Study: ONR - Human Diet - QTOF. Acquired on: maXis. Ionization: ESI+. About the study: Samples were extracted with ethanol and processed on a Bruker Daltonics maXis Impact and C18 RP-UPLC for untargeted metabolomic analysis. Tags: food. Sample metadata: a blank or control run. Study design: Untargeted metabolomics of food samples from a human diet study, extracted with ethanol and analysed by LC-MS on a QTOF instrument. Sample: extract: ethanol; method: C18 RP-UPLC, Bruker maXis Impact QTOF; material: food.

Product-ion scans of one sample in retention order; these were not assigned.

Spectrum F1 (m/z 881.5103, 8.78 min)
<pre>
881.5110;100
286.9910;94
283.0193;23
823.6711;14
304.9992;9
287.9983;9
764.5892;8
603.5321;5
765.5884;4
824.6592;4
463.2169;4
286.8974;3
</pre>

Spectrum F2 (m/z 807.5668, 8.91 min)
<pre>
146.9815;100
184.0733;100
623.4976;64
747.4948;48
807.5687;41
748.5002;25
601.5157;24
624.4993;17
185.0769;13
186.0752;12
602.5231;9
749.4979;7
95.0833;7
263.2371;7
467.2613;6
465.2378;6
626.5760;5
86.0933;5
750.5862;4
265.2506;4
745.4856;4
256.8239;4
</pre>

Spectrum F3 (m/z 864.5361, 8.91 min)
<pre>
603.5350;100
283.0190;99
604.5361;45
806.5665;45
807.5678;25
578.5225;16
861.5316;14
284.0198;13
748.4850;12
265.2537;12
579.5281;12
601.5148;12
747.4995;11
605.5444;11
146.9797;10
623.5043;10
860.5404;10
624.5002;10
805.5588;10
602.5283;9
339.2850;9
285.0206;8
</pre>

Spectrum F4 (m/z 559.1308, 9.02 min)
<pre>
559.1315;100
299.0635;7
225.0628;7
357.0708;7
224.0611;6
227.0403;5
300.0614;5
287.0079;4
223.0674;3
301.0558;3
281.0531;3
557.5532;3
</pre>

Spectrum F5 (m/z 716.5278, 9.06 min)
<pre>
306.2800;100
307.2835;26
577.5161;14
282.2774;12
313.2736;12
578.5180;5
308.2878;4
283.2816;3
</pre>

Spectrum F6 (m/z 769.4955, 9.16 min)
<pre>
184.0738;100
195.0030;27
769.5008;10
575.5023;6
185.0795;4
</pre>

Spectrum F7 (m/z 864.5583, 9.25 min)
<pre>
603.5340;100
283.0195;70
604.5355;43
284.0223;24
861.5334;17
806.5684;16
601.5178;16
807.5681;13
605.5472;11
747.4896;9
578.5107;9
579.5247;8
602.5285;8
860.5270;8
184.0729;8
623.4992;8
339.2927;7
265.2495;7
808.5839;7
862.5348;7
123.1177;7
247.2443;6
</pre>

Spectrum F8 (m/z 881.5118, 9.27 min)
<pre>
286.9913;100
881.5101;79
283.0186;62
823.6655;17
764.5848;12
824.6733;12
603.5361;11
305.0022;9
184.0712;7
284.0218;6
765.5948;6
604.5381;6
640.5898;5
602.5185;5
287.9914;5
305.9844;4
265.0086;4
879.4883;4
601.5139;3
</pre>

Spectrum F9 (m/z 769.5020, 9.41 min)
<pre>
184.0732;100
195.0033;36
769.4980;12
575.5035;10
185.0786;6
146.9807;4
709.4838;4
597.4805;4
125.0027;3
615.4988;3
196.0025;3
577.5128;3
627.5344;2
</pre>

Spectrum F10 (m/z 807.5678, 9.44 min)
<pre>
184.0731;100
146.9825;36
747.4908;28
623.4994;23
185.0763;21
807.5715;13
186.0767;9
624.4973;8
601.5186;8
748.5008;8
208.0000;4
625.5173;4
602.5204;4
86.0999;4
749.4980;4
752.5918;4
124.9998;3
626.5815;3
750.5720;3
109.1015;2
628.6003;2
599.5212;2
</pre>

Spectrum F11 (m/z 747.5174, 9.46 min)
<pre>
184.0724;100
575.5032;77
576.5056;34
605.5480;27
603.5322;18
604.5361;9
606.5518;8
337.2705;8
239.2393;7
747.5202;7
185.0706;6
265.2585;6
308.2857;5
95.0862;5
175.1470;4
264.2387;4
314.2769;4
123.1177;4
307.2849;4
107.0829;4
745.4717;3
263.2391;3
</pre>

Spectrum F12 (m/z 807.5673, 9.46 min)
<pre>
184.0729;100
623.5013;37
185.0748;31
146.9805;29
807.5665;28
624.5010;17
747.4912;17
186.0757;14
86.0977;11
748.5021;8
601.5195;7
207.9991;6
752.5887;5
749.4893;5
602.5277;4
627.5390;3
625.5065;3
626.5874;3
</pre>

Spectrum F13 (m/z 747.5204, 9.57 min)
<pre>
575.5035;100
184.0738;55
576.5079;40
603.5357;27
605.5492;22
606.5530;19
95.0854;9
577.5120;8
337.2688;7
604.5389;7
309.2960;7
81.0708;5
313.2756;5
123.1145;5
745.4731;5
185.0750;5
239.2338;4
263.2399;4
578.5099;4
575.4030;3
308.2926;3
607.5628;3
</pre>

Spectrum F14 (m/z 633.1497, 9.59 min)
<pre>
633.1495;100
357.0676;14
355.0679;9
223.0628;9
299.0660;7
356.0721;7
358.0683;6
225.0577;6
373.0948;5
287.0064;5
285.0109;5
224.0654;4
227.0405;4
300.0638;4
301.0609;4
361.0274;3
267.0019;3
359.0296;3
268.9990;3
281.0496;3
282.0481;3
343.0145;2
</pre>

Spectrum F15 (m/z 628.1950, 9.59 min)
<pre>
355.0698;100
223.0631;55
285.0092;46
299.0611;42
356.0699;39
266.9989;23
281.0504;22
225.0450;21
357.0689;19
359.0280;17
371.1011;17
341.0161;16
429.0881;16
300.0632;14
286.0089;12
73.0470;11
297.0826;11
282.0547;10
207.0340;9
267.9971;8
361.0236;7
360.0311;7
</pre>

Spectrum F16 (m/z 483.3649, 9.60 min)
<pre>
483.3650;100
283.2620;18
228.2322;15
256.2647;7
184.8925;6
229.2331;6
</pre>

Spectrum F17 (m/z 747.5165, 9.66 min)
<pre>
575.5035;100
576.5059;47
184.0736;33
605.5509;22
577.5104;15
603.5358;12
337.2756;10
606.5512;9
604.5402;9
313.2749;7
263.2349;7
109.1017;6
239.2347;5
95.0847;4
267.2675;4
245.2289;4
81.0700;3
745.5152;3
607.5534;3
747.5056;3
744.4671;3
306.2776;3
</pre>

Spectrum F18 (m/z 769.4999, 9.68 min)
<pre>
195.0022;100
184.0730;87
769.5001;18
575.5005;16
601.5182;7
597.4841;7
164.0081;5
185.0778;5
576.5160;4
598.4833;4
513.2595;3
632.5774;3
631.5549;3
599.5013;3
137.1319;3
615.4929;2
306.2748;2
</pre>

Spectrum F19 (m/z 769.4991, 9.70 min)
<pre>
195.0035;100
184.0729;69
769.4952;18
575.5067;11
597.4918;7
576.5070;7
196.0055;6
601.5193;5
598.4985;5
631.5637;4
197.0054;3
627.5334;3
164.0050;3
86.0981;3
313.2856;3
632.5782;3
176.9915;3
185.0785;2
</pre>

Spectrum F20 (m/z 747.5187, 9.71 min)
<pre>
575.5045;100
576.5052;48
184.0747;42
605.5484;35
603.5347;18
313.2724;11
606.5542;11
577.5118;11
337.2749;9
263.2385;9
239.2335;8
85.1022;7
95.0841;5
604.5378;4
745.4809;4
339.2900;4
607.5739;4
109.1015;4
463.2240;3
185.0699;3
161.1324;3
81.0711;3
</pre>

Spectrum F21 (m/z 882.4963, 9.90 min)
<pre>
305.9805;100
283.0195;45
882.4945;42
603.5364;17
306.9809;15
286.9888;10
504.3440;5
289.9837;4
303.9854;4
284.0251;4
880.4941;4
184.0724;4
307.9918;4
823.6584;3
283.9987;3
878.7369;3
782.5651;3
640.5972;3
102.0896;3
604.5339;3
577.5161;2
113.0582;2
</pre>

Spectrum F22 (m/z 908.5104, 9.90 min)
<pre>
305.9799;100
908.5074;44
306.9850;17
782.5733;7
303.9885;7
906.5082;6
307.9834;5
286.9867;4
289.9871;4
104.1043;3
773.6609;3
603.5388;3
146.9811;3
599.5107;2
159.1125;2
</pre>

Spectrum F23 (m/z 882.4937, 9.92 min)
<pre>
305.9814;100
283.0190;59
882.4970;40
603.5298;18
306.9821;15
286.9899;13
303.9844;12
307.9803;7
104.1075;7
504.3456;5
764.6048;5
880.4976;5
284.0237;4
604.5416;4
577.5158;4
879.7253;4
879.4988;3
282.9836;3
275.9763;3
265.2576;3
283.9948;3
289.9860;3
</pre>

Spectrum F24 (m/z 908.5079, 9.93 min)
<pre>
305.9804;100
908.5109;39
306.9807;19
303.9861;5
603.5383;5
906.5065;4
782.5588;3
286.9930;3
773.6623;2
307.9746;2
104.1064;2
102.0914;2
</pre>

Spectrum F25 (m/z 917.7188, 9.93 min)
<pre>
917.7193;100
782.5646;27
915.6965;12
637.4788;12
783.5817;11
317.2066;10
599.4964;9
577.5212;7
635.4716;7
318.2173;6
146.9808;6
184.0712;5
305.9787;5
723.4930;4
303.9893;4
</pre>

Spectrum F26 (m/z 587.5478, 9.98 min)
<pre>
587.5491;100
184.8912;2
</pre>

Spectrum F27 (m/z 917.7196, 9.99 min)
<pre>
917.7217;100
915.7032;19
782.5604;13
723.4989;11
637.4835;9
317.2099;7
724.4962;7
635.4666;6
783.5745;6
636.4691;5
305.9823;5
599.4972;5
146.9819;4
800.6664;4
339.2978;4
318.2089;4
604.5303;3
577.5170;3
</pre>

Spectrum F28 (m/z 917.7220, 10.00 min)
<pre>
917.7227;100
915.6964;17
782.5688;17
317.2059;11
146.9820;10
599.5084;10
723.4908;9
783.5653;8
877.7211;6
774.6839;5
791.4819;5
603.5256;4
577.5210;3
</pre>

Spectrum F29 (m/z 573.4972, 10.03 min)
<pre>
573.4960;100
571.4250;5
109.1015;4
263.2379;3
570.5718;3
</pre>

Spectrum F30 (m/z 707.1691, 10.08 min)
<pre>
707.1688;100
357.0685;19
355.0714;15
223.0643;12
356.0710;11
361.0251;7
358.0706;6
360.0270;6
299.0616;6
373.0975;6
285.0102;6
300.0643;5
301.0598;5
359.0285;5
287.0079;5
286.0123;4
372.1005;4
225.0546;4
343.0163;4
431.0847;4
283.0513;4
224.0621;3
</pre>
